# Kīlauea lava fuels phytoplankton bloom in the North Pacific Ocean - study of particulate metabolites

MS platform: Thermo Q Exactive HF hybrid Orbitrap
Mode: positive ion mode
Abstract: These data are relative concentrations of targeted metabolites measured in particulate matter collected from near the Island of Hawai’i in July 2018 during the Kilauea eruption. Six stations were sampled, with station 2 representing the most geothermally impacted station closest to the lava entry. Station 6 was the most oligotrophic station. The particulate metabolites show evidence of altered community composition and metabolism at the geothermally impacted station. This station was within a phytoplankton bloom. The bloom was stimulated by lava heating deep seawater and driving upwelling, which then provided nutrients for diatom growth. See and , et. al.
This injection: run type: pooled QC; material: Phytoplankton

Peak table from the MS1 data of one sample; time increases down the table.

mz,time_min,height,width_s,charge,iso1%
226.0532,0.57,7.8e4,3,-,-
97.0081,0.57,6.4e4,3,-,-
172.0185,0.57,6.3e4,3,-,-
136.0758,0.57,5.8e4,3,-,-
146.9804,0.58,8.3e5,6,-,-
122.0603,0.58,2.7e5,3,-,-
184.0303,0.58,8.2e5,2,-,-
200.0769,0.59,6.8e5,1,-,-
323.0914,0.59,5.6e5,1,-,-
291.4855,0.59,8.5e5,2,-,-
261.4613,0.59,7.9e5,1,-,-
276.9640,0.59,6.8e5,2,-,-
104.0496,0.60,9.2e5,3,-,-
311.6170,0.60,9.0e5,2,-,-
316.2770,0.60,8.3e5,1,3,94
199.4781,0.60,8.0e5,2,-,-
181.0718,0.60,7.2e5,2,-,-
333.4300,0.60,6.1e5,1,-,-
359.4427,0.60,9.1e5,2,-,-
372.5834,0.60,9.0e5,2,-,-
265.9668,0.60,8.7e5,4,-,-
346.9180,0.60,8.4e5,2,-,-
143.0072,0.60,8.4e5,2,-,-
483.8751,0.60,8.3e5,2,-,-
297.2848,0.60,7.3e5,2,-,-
279.9598,0.60,7.3e5,2,-,-
263.9337,0.60,7.1e5,4,-,-
229.9459,0.60,6.7e5,4,-,-
186.4970,0.60,6.7e5,2,-,-
433.9331,0.60,6.4e5,3,-,-
326.6122,0.60,6.1e5,2,-,-
212.4779,0.60,5.2e5,2,-,-
312.4560,0.61,8.7e5,2,-,-
188.0617,0.61,8.6e5,4,-,-
412.5623,0.61,8.0e5,2,-,-
98.5507,0.61,8.0e5,2,-,-
432.9365,0.61,7.5e5,3,-,-
103.5512,0.61,6.8e5,2,-,-
327.9764,0.61,6.8e5,4,-,-
91.0196,0.61,6.3e5,2,-,-
